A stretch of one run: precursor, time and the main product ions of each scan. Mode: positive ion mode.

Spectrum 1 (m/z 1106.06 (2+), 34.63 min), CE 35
++++ > 70 %: [1088.76,1091.67,1220.79,1333.84,1432.85]
+++ 30–70 %: [664.50,779.42,878.61,956.83,991.64,1087.65,1092.68,1334.93,1433.98,1547.96,1548.91]
++ 10–30 %: [403.36,551.40,861.54,879.66,989.01,992.64,1012.44,1033.42,1034.64,1069.51,1074.60,1089.63,1202.68,1221.75,1420.84,1660.87,1775.07,1775.99,1808.92,1809.86]

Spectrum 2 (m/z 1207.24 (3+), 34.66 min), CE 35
++++ > 70 %: [1491.11]
+++ 30–70 %: [1189.51,1446.98,1447.79,1490.34,1545.98,1546.64]
++ 10–30 %: [836.72,859.57,917.24,972.43,981.43,1036.76,1046.03,1096.10,1096.85,1190.58,1361.69,1418.72,1481.73,1536.98,1554.68,1555.54,1602.51,1610.95,1611.62]
+ ≤ 10 %: [749.62,1136.33,1145.79,1244.70,1309.31,1387.64,1429.67,1482.47,1538.03,1685.76]

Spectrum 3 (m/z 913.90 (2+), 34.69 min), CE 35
++++ > 70 %: [777.56]
+++ 30–70 %: [690.48,890.69,896.26,1032.45]
++ 10–30 %: [447.39,633.50,809.54,881.94,887.33,891.76,894.78,895.59,900.05,1003.73,1050.49,1062.15,1119.47,1362.53,1380.60]
+ ≤ 10 %: [722.46,800.45,806.56,840.57,872.57,883.02,892.57,898.30,919.36,937.62,967.94,1022.25,1101.81,1133.86,1137.53,1168.82]

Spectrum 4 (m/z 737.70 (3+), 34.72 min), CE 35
++++ > 70 %: [711.14,905.28,1033.35]
+++ 30–70 %: [403.33,561.04,663.48,726.54,766.46,791.56,848.65,878.58,896.42,991.73,997.84,1024.48]
++ 10–30 %: [496.38,516.38,546.66,646.40,664.49,702.53,720.30,767.14,774.87,792.60,839.92,897.14,920.62,953.51,962.04,989.02,1025.26,1034.55,1074.65,1091.72,1120.67]

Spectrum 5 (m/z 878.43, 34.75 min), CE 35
++++ > 70 %: [860.53,861.54]
+++ 30–70 %: [765.68,850.71]
++ 10–30 %: [551.27,650.28,664.49,761.51,765.07,779.46,833.57,843.64,850.09,859.58]
+ ≤ 10 %: [480.35,534.43,536.50,579.42,633.41,647.57,648.55,651.30,666.48,692.45,724.45,733.63,741.36,746.62,747.50,748.46,749.40,763.59,774.35,832.57,834.71,842.52]

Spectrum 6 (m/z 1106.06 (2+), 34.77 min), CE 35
++++ > 70 %: [1091.66,1333.84]
+++ 30–70 %: [664.50,779.53,878.51,956.63,991.67,1087.54,1088.34,1089.05,1092.72,1220.71,1221.73,1334.88,1432.83,1433.94,1547.81,1548.86,1809.02]
++ 10–30 %: [403.26,534.44,551.29,920.59,957.31,992.62,1024.46,1033.43,1034.53,1069.50,1420.74,1661.04,1662.12,1695.95,1775.03,1775.97,1810.18]

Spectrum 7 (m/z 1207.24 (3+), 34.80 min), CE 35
++++ > 70 %: [1491.02]
+++ 30–70 %: [1096.39,1189.57,1446.86,1447.62,1490.20,1546.62,1554.69]
++ 10–30 %: [836.69,859.88,917.81,981.23,1036.55,1045.93,1190.56,1361.56,1362.36,1387.87,1418.80,1429.80,1438.52,1481.71,1537.08,1545.74,1611.07,1611.92,1647.01]
+ ≤ 10 %: [1037.61,1097.43,1254.11,1309.48,1318.20,1393.19,1465.58,1482.55,1530.79]

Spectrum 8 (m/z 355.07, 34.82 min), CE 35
++++ > 70 %: [267.02]
++ 10–30 %: [285.01]
+ ≤ 10 %: [268.93,284.33,336.25,337.08,338.09,339.18,345.83]

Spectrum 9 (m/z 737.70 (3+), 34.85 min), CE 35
++++ > 70 %: [905.30,1033.40]
+++ 30–70 %: [403.31,561.03,663.45,711.17,726.67,766.75,791.61,848.73,878.60,896.51,962.39,989.08,1024.57]
++ 10–30 %: [516.46,546.75,646.60,664.47,702.63,726.05,774.87,775.58,839.88,897.19,920.60,953.80,991.70,997.53,998.19,1025.23,1034.61,1074.60,1091.65,1092.71,1120.69]

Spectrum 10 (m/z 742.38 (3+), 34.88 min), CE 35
++++ > 70 %: [677.47,711.11,731.06]
+++ 30–70 %: [417.31,530.45,766.49,775.11,805.56,878.59,905.15,991.85,1033.32,1105.70,1120.62]
++ 10–30 %: [561.06,589.42,609.28,674.67,678.46,702.58,723.86,724.76,767.17,806.45,840.03,848.41,849.05,896.44,934.72,962.30,989.20,997.55,998.23,1024.54,1025.28,1088.72]

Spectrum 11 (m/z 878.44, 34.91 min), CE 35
++++ > 70 %: [850.58,860.59,861.56]
+++ 30–70 %: [765.41]
++ 10–30 %: [551.46,692.52,761.53,779.56,833.55,843.48,859.47]
+ ≤ 10 %: [480.41,536.38,579.53,633.38,647.46,648.39,650.43,651.53,664.45,666.37,731.61,733.47,741.49,744.49,747.24,748.44,749.54,762.60,763.59,764.65,789.43,832.64,842.41,851.91,868.77]

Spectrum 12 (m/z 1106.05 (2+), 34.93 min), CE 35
++++ > 70 %: [1088.61,1091.68,1333.78,1547.87]
+++ 30–70 %: [779.46,878.45,991.70,1087.51,1089.46,1092.75,1220.80,1334.90,1432.78,1433.84,1548.88,1809.04]
++ 10–30 %: [551.37,663.74,664.55,861.68,879.54,948.21,956.61,957.27,989.15,992.67,1074.86,1221.84,1420.94,1660.99,1662.02,1696.86,1775.12,1776.14,1810.15,1924.11]

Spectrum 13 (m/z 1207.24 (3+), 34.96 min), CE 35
++++ > 70 %: [1491.04]
+++ 30–70 %: [1096.46,1189.51,1361.55,1447.21,1490.31,1545.88,1546.57,1554.68,1611.79]
++ 10–30 %: [836.71,859.87,917.40,981.28,1036.72,1037.63,1136.21,1190.35,1254.01,1309.57,1387.73,1418.48,1438.38,1481.72,1537.12,1555.52,1610.78]
+ ≤ 10 %: [837.75,1046.14,1384.22,1429.41,1437.77,1473.26,1528.71,1538.06,1602.54]

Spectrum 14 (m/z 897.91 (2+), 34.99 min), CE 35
++++ > 70 %: [777.59]
+++ 30–70 %: [690.48,880.37,1000.50]
++ 10–30 %: [447.38,633.46,778.59,1001.54,1018.49,1087.54,1330.66,1348.62]
+ ≤ 10 %: [448.51,634.44,691.46,759.54,774.46,775.54,824.66,869.66,871.38,872.49,873.61,887.43,890.57,982.47,1003.81,1004.86,1019.60,1069.59,1088.62,1105.55,1144.65,1162.54,1331.68,1349.63]

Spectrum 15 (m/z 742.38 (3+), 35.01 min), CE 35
++++ > 70 %: [530.43,677.49,710.94,731.34,805.58,1033.61]
+++ 30–70 %: [417.38,560.98,711.58,724.30,725.27,766.43,775.19,840.28,848.79,878.52,896.60,905.30,991.70,997.95,1105.77,1120.60]
++ 10–30 %: [589.47,666.05,674.38,702.24,727.75,730.67,767.19,934.59,962.32,1024.48,1025.20,1032.94,1088.62,1106.68]

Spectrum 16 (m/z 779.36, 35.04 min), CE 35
++++ > 70 %: [761.56,762.50]
+++ 30–70 %: [551.39,664.47,666.28,751.42,760.56]
++ 10–30 %: [437.36,480.30,534.16,734.49,743.57,744.45]
+ ≤ 10 %: [276.23,448.31,552.45,568.31,591.29,619.49,631.44,634.45,636.49,646.45,647.44,648.40,649.42,650.49,663.71,707.48,716.43,717.46,732.62,733.47,742.59,757.35,766.96]

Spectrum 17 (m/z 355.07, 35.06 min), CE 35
++++ > 70 %: [267.04]
++ 10–30 %: [285.00]
+ ≤ 10 %: [269.02,283.93,336.50,337.22,338.33,339.12]

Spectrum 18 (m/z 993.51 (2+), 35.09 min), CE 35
++++ > 70 %: [1199.75]
+++ 30–70 %: [787.50,1200.74]
++ 10–30 %: [741.58,769.48,922.75,975.64,976.66,1346.80,1347.82]
+ ≤ 10 %: [604.37,622.54,627.22,640.33,712.10,742.65,751.46,759.51,770.49,788.61,854.59,879.00,879.75,880.64,923.45,929.88,948.67,958.78,965.71,977.71,1114.52,1132.39,1459.71,1560.84,1561.92,1655.18]

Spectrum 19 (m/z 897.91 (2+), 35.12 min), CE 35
++++ > 70 %: [777.53]
+++ 30–70 %: [690.54,1000.54]
++ 10–30 %: [447.36,633.54,879.97,1003.71,1018.50,1087.51,1330.60,1348.63]
+ ≤ 10 %: [759.56,760.56,774.42,775.44,778.40,792.48,824.68,859.65,860.54,869.53,871.40,872.60,873.58,875.88,880.71,884.20,887.35,890.69,982.54,990.59,1069.52,1105.52,1144.61,1162.55,1312.66]

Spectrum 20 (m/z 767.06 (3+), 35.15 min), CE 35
++++ > 70 %: [1077.35]
+++ 30–70 %: [1068.47]
++ 10–30 %: [605.58,652.92,755.06,755.70,977.59,1059.95,1069.16]
+ ≤ 10 %: [520.41,545.88,587.56,596.62,633.48,639.49,644.44,653.65,662.07,710.31,711.16,719.46,746.84,748.54,749.49,750.25,862.61,863.76,955.09,955.90,978.68,1011.83,1020.53,1021.28,1060.82,1090.68,1209.74]

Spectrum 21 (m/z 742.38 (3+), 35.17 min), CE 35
++++ > 70 %: [677.60,711.15,731.11]
+++ 30–70 %: [417.34,530.41,674.70,766.45,775.17,805.63,839.94,848.73,878.61,896.63,905.00,989.10,991.59,1024.75,1033.28,1105.71,1120.66]
++ 10–30 %: [553.38,561.01,589.47,609.23,617.89,646.64,678.63,702.22,724.48,725.71,767.13,934.58,962.41,997.64,1088.82,1177.79]

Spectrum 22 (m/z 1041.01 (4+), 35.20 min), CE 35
++++ > 70 %: [1138.50,1310.49]
+++ 30–70 %: [836.55,1023.49,1103.63,1109.46,1132.50,1232.99,1238.85,1272.50,1304.30,1339.40]
++ 10–30 %: [749.60,920.87,976.49,982.38,986.44,1000.71,1009.38,1010.39,1018.86,1019.78,1021.55,1022.59,1024.51,1097.06,1097.78,1105.63,1167.84,1189.35,1201.35,1227.32,1298.27,1309.87,1333.39,1481.92]

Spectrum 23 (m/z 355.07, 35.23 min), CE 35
++++ > 70 %: [267.05]
++ 10–30 %: [285.00]
+ ≤ 10 %: [269.05,284.36,327.13,336.39,337.17,338.11,339.16]

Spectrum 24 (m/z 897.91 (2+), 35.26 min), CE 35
++++ > 70 %: [777.48]
+++ 30–70 %: [690.50,1000.49]
++ 10–30 %: [447.32,633.43,880.35,1003.73,1018.48,1087.51,1330.62,1348.68]
+ ≤ 10 %: [759.57,774.38,775.45,778.52,816.22,824.24,859.47,860.46,866.83,869.44,871.26,872.55,873.73,875.33,879.75,884.08,887.48,982.48,990.46,1069.59,1105.52,1144.55,1162.51,1568.07,1620.71]

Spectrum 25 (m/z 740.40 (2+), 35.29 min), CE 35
++++ > 70 %: [1017.74]
+++ 30–70 %: [387.34,500.50,685.58,813.63,960.68]
++ 10–30 %: [274.20,571.52,591.02,667.51,723.18,731.53,1075.59,1076.62,1093.61,1180.76,1189.69,1206.84,1305.76]
+ ≤ 10 %: [293.23,463.16,639.54,655.68,684.16,721.68,722.45,730.38,777.50,795.58,796.79,892.34,962.77,963.58,980.59,1206.21,1288.70]

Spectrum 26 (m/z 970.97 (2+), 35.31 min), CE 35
++++ > 70 %: [905.35]
+++ 30–70 %: [839.92,848.72,878.61,896.47,953.89,1063.57,1120.63]
++ 10–30 %: [664.48,775.21,779.44,821.42,840.69,879.62,882.73,887.79,891.30,897.21,950.45,991.63,1046.61,1064.71,1121.71,1291.76,1420.83,1548.89]
+ ≤ 10 %: [689.53,766.38,783.76,822.51,826.35,831.63,954.64,1422.01,1549.98,1696.05]

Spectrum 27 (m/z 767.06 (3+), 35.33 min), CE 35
++++ > 70 %: [1077.32]
+++ 30–70 %: [1068.71]
++ 10–30 %: [652.99,710.16,739.90,744.66,745.64,748.58,749.48,755.03,755.70,977.52,1020.69,1059.84,1068.05]
+ ≤ 10 %: [596.63,605.36,639.17,643.97,661.93,681.61,702.38,710.96,719.28,722.62,730.85,731.63,735.72,750.58,752.68,757.80,878.52,927.39,978.55,1011.92,1090.85]

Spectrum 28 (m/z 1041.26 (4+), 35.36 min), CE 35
++++ > 70 %: [1310.28]
+++ 30–70 %: [836.69,1022.49,1023.46,1103.59,1138.34,1232.90,1239.00,1339.33]
++ 10–30 %: [448.28,749.68,837.81,949.82,976.58,977.20,982.59,986.66,995.89,1013.83,1018.96,1024.48,1097.67,1109.55,1120.47,1126.55,1132.87,1195.11,1266.37,1267.04,1272.58,1298.48,1304.49,1333.31,1388.09,1481.65,1490.51]

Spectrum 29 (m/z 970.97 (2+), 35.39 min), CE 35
++++ > 70 %: [905.25]
+++ 30–70 %: [839.86,848.75,878.56,896.42,1063.52,1120.66]
++ 10–30 %: [664.47,689.37,775.16,779.43,821.53,831.72,840.71,879.69,887.79,891.25,897.12,950.44,953.53,954.24,991.62,992.66,1121.67,1291.69,1420.81,1548.86,1549.92]
+ ≤ 10 %: [672.39,882.50,933.56,951.54,1046.63,1064.61,1421.93,1695.99]

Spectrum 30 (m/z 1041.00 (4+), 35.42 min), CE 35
++++ > 70 %: [1310.35]
+++ 30–70 %: [836.56,976.70,1022.75,1023.72,1103.51,1109.61,1138.58,1232.91,1238.88,1272.58,1333.41,1339.29]
++ 10–30 %: [713.61,749.57,926.15,943.03,969.06,982.54,986.50,1009.52,1010.96,1019.06,1025.49,1066.11,1072.36,1097.71,1126.64,1132.59,1161.61,1189.37,1195.30,1201.15,1266.46,1304.12,1309.24]

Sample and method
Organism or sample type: Homo sapiens
Acquired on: Thermo LTQ XL
Treatment: exercise on treadmill
Method: gel loaded with 2ug_Protein
Fraction: gel slice H
Material: sweat
Run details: chromatography: Reversed phase; Easy-Spray PepMap 50µm x 150µm, 100Å, 2µm
Study: The in-gel proteomic characterization of exercise-induced sweat - (part III)
